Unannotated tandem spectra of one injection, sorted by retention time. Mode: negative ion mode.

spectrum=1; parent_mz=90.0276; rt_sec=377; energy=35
Mass	Abundance (%)
52.5236	22
78.1669	20
78.3935	27
78.7358	25
81.5135	22
90.0276	100

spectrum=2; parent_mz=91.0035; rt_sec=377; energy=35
Mass	Abundance (%)
60.4991	96
70.2068	100
70.4580	94
71.8996	85
77.8335	89

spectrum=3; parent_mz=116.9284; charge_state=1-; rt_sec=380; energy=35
Mass	Abundance (%)
73.0292	7
99.9255	100
116.9282	73

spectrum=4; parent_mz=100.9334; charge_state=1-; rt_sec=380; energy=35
Mass	Abundance (%)
54.3084	65
71.4498	56
89.7635	60
100.9333	100

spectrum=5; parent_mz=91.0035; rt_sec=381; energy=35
Mass	Abundance (%)
54.9719	97
55.0430	90
69.0708	81
78.1045	100

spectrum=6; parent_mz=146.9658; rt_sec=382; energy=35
Mass	Abundance (%)
61.9881	100
102.9317	3

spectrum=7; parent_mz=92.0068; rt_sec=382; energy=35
Mass	Abundance (%)
65.5167	92
67.9890	95
90.4955	100

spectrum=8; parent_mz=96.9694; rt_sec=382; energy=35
Mass	Abundance (%)
78.9587	85
79.9570	100

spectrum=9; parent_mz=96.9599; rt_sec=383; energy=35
Mass	Abundance (%)
78.9587	39
79.9570	48
96.9598	100

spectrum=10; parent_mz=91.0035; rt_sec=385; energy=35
Mass	Abundance (%)
56.5088	87
59.7872	95
59.9253	77
70.4822	100
80.6981	84

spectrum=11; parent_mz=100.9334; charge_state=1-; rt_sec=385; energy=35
Mass	Abundance (%)
57.0343	72
58.6552	48
66.9637	51
68.4863	51
84.6999	53
100.9334	100

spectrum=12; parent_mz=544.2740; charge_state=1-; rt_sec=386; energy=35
Mass	Abundance (%)
60.0859	17
73.0405	30
75.9680	17
113.0355	21
116.0714	24
122.0117	17
128.0351	21
130.0616	26
139.8815	15
173.0928	19
186.1245	50
217.8905	19
243.1462	27
300.1674	39
419.3100	19
440.3085	19
544.2747	100

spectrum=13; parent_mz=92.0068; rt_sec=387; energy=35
Mass	Abundance (%)
52.3835	100
52.4346	75
53.2918	89
55.9543	89
58.4836	84
74.9939	84
75.9017	82
78.6505	74
80.6894	88
82.5946	74
87.1550	89

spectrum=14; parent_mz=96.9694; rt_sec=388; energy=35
Mass	Abundance (%)
78.9587	73
79.9570	100

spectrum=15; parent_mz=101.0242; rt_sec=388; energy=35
Mass	Abundance (%)
81.8896	73
82.0366	57
101.0241	100

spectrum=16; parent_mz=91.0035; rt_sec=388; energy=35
Mass	Abundance (%)
56.4187	91
69.6713	100
80.5874	82

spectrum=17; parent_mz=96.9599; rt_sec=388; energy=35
Mass	Abundance (%)
78.9587	38
79.9570	51
96.9598	100

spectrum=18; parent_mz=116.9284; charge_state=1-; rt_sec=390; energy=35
Mass	Abundance (%)
73.0292	7
99.9255	100
116.9282	83

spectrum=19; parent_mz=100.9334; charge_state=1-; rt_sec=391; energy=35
Mass	Abundance (%)
55.0158	53
59.9976	53
76.1002	48
83.9306	100
100.9333	74

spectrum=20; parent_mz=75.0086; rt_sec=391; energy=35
Mass	Abundance (%)
67.8068	8
75.0084	100

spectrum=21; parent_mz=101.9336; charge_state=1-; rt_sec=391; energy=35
Mass	Abundance (%)
62.0625	97
63.3569	97
69.5302	91
86.1358	100

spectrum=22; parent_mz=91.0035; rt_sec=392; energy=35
Mass	Abundance (%)
56.3913	98
60.2994	100
63.5672	95

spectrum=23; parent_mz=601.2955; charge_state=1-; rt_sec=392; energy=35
Mass	Abundance (%)
73.0404	27
94.0101	15
95.0248	24
113.0353	32
116.0714	41
129.1031	31
130.0620	46
169.0979	20
186.1245	41
196.2089	15
209.0746	14
225.1358	25
243.1462	50
287.1370	15
300.1684	25
344.1568	23
357.1887	35
601.2941	100

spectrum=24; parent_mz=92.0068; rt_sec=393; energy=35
Mass	Abundance (%)
50.8844	92
61.3164	90
63.8757	96
71.9573	100

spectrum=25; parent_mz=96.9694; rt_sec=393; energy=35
Mass	Abundance (%)
78.9587	77
79.9570	100

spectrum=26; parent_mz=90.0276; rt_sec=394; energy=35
Mass	Abundance (%)
53.9397	21
59.0136	24
60.0927	20
71.0137	32
90.0275	100

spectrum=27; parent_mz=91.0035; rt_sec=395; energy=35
Mass	Abundance (%)
50.8208	100
55.9453	82
63.9741	91
81.6286	85

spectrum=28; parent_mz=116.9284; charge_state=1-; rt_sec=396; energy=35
Mass	Abundance (%)
73.0291	7
99.9255	100
116.9282	81

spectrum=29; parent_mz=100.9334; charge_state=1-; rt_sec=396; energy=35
Mass	Abundance (%)
57.0343	26
69.9253	28
83.9305	32
95.0180	24
100.9333	100

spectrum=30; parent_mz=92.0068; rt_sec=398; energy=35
Mass	Abundance (%)
50.5157	85
55.5621	100
64.7487	86
72.4197	80
77.2791	78

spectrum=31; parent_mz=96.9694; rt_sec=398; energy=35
Mass	Abundance (%)
78.9587	72
79.9570	100

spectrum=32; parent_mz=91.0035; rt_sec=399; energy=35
Mass	Abundance (%)
57.2544	80
58.3807	100
59.3109	86
61.5620	92
63.4431	83
67.8871	81

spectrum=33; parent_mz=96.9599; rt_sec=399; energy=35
Mass	Abundance (%)
78.9587	37
79.9570	48
96.9598	100

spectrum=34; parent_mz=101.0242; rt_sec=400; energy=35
Mass	Abundance (%)
57.0343	100
62.0862	83
69.0705	79
74.9500	73
75.9020	83
83.9305	92

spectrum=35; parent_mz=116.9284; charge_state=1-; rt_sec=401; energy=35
Mass	Abundance (%)
73.0292	6
99.9255	100
116.9282	76

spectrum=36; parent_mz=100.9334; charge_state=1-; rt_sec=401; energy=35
Mass	Abundance (%)
51.2218	34
56.0046	43
56.7225	33
57.8159	37
60.1663	34
61.2206	41
69.3216	35
71.9683	33
86.6742	35
99.2881	39
100.9332	100

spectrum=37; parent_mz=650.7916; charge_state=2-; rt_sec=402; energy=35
Mass	Abundance (%)
73.0404	19
96.0088	24
97.0405	12
113.0356	6
113.0718	23
115.0510	98
128.0349	100
145.0617	20
145.0979	27
173.5356	63
173.5448	16
180.1028	14
181.0983	21
212.1404	16
224.1403	7
256.1303	29
339.1665	14
427.0912	6

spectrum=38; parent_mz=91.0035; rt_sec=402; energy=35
Mass	Abundance (%)
57.3058	97
57.9911	75
59.6729	78
59.7198	79
61.2250	85
69.8181	100
72.3322	80

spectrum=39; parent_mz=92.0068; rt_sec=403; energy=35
Mass	Abundance (%)
52.1677	77
54.8663	81
63.9026	77
64.2488	90
80.8549	100
86.0012	86

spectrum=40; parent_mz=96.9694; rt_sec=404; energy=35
Mass	Abundance (%)
78.9587	72
79.9571	100

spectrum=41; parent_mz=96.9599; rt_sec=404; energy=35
Mass	Abundance (%)
78.9587	41
79.9570	59
96.9598	100

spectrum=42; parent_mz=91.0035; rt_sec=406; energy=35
Mass	Abundance (%)
56.4042	85
58.8283	95
70.3031	100
70.3240	84
73.2521	83

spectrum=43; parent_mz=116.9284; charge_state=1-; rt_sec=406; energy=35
Mass	Abundance (%)
73.0291	8
99.9255	100
100.9256	3
116.9282	80

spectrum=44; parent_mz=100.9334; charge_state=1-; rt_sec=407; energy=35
Mass	Abundance (%)
57.0856	36
83.9306	55
100.9332	100

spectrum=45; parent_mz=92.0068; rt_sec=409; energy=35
Mass	Abundance (%)
52.5547	100
53.7600	84
60.7786	92
64.9107	99
67.5022	96
74.4835	93

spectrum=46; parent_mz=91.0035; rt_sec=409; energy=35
Mass	Abundance (%)
58.7221	73
61.1161	80
63.1844	79
64.2229	100
66.7913	85
71.4959	87
75.2025	84
81.2486	90
81.9936	85
86.8661	87

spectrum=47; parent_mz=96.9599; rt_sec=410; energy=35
Mass	Abundance (%)
78.9587	42
79.9570	51
96.9598	100

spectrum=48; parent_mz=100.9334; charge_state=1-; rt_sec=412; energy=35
Mass	Abundance (%)
61.0583	48
83.9307	100
100.9332	79

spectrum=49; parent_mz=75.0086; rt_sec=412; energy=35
Mass	Abundance (%)
51.1646	8
75.0084	100

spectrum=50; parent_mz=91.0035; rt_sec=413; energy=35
Mass	Abundance (%)
50.0252	93
58.8132	91
72.9664	100
73.7264	100
82.2752	87

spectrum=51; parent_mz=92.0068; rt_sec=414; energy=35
Mass	Abundance (%)
81.8948	100

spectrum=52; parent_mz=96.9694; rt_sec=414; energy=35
Mass	Abundance (%)
78.9587	89
79.9570	100

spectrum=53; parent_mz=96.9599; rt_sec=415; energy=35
Mass	Abundance (%)
78.9587	36
79.9570	49
96.9598	100

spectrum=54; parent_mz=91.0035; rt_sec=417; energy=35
Mass	Abundance (%)
56.1254	91
56.8196	94
71.2565	98
83.7792	100

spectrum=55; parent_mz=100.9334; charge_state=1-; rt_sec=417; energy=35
Mass	Abundance (%)
53.5322	77
56.9635	72
100.9333	100

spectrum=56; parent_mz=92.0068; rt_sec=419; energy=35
Mass	Abundance (%)
65.5625	100
73.4011	88
76.6681	89

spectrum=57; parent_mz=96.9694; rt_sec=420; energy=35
Mass	Abundance (%)
78.9587	80
79.9570	100

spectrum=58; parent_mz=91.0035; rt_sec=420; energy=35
Mass	Abundance (%)
52.5054	100
84.0328	89

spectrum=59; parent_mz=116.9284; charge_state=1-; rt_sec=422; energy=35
Mass	Abundance (%)
73.0292	7
99.9255	100
116.9282	75

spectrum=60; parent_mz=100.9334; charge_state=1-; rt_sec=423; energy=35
Mass	Abundance (%)
52.9383	39
100.9333	100

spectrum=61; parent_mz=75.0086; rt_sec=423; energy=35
Mass	Abundance (%)
52.5534	8
75.0085	100

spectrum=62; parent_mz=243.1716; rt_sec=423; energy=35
Mass	Abundance (%)
79.9572	5
100.9881	3
117.0426	3
118.9658	44
139.1657	3
146.9608	100
160.9768	4
174.9557	76

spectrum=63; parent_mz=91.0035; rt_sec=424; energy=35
Mass	Abundance (%)
52.0364	80
53.0057	100
62.1209	94
64.1542	80
70.4094	90
72.7422	80
73.9361	87
78.1154	90
79.2525	77

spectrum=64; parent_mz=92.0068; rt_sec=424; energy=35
Mass	Abundance (%)
50.8309	94
54.7608	80
55.4928	93
63.4109	87
71.3120	88
76.0560	91
87.2079	100

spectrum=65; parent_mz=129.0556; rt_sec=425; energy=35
Mass	Abundance (%)
61.9880	10
62.9865	8
64.9174	8
85.0292	21
88.9782	10
97.9312	11
98.9389	100
106.8642	9

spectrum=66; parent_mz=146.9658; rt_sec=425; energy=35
Mass	Abundance (%)
61.9880	100
102.9317	5

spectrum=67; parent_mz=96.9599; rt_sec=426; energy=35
Mass	Abundance (%)
78.9587	35
79.9570	48
96.9598	100

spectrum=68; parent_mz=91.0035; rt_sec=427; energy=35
Mass	Abundance (%)
50.0099	98
69.2348	100
88.2234	91

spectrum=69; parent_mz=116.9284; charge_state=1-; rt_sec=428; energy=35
Mass	Abundance (%)
73.0292	6
99.9255	100
116.9282	74

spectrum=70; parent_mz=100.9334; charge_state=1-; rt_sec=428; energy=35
Mass	Abundance (%)
55.5318	30
57.0342	39
57.3653	40
59.4855	39
62.2996	31
63.5678	30
82.5689	33
86.6716	32
100.9334	100

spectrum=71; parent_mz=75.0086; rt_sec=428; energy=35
Mass	Abundance (%)
51.9220	10
52.7122	12
60.3686	11
63.9984	9
71.1001	10
75.0084	100

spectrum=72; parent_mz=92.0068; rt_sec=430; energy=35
Mass	Abundance (%)
50.1457	70
68.1745	100
76.5553	86
80.6152	87
82.4117	78

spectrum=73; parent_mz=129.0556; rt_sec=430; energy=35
Mass	Abundance (%)
61.9881	7
64.9049	10
97.9310	11
98.9389	100

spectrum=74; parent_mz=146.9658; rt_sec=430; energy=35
Mass	Abundance (%)
61.9880	100
102.9318	4

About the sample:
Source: Homo sapiens
Acquired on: Thermo Fusion Tribrid Orbitrap
Preparation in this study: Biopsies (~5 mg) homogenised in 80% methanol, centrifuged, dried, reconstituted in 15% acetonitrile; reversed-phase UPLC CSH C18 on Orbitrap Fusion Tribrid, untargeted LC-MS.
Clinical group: non-IBD control
Treatment: none (non-IBD control)
Material: colon biopsy
This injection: factor: Control; sample source: Biopsy
Dataset: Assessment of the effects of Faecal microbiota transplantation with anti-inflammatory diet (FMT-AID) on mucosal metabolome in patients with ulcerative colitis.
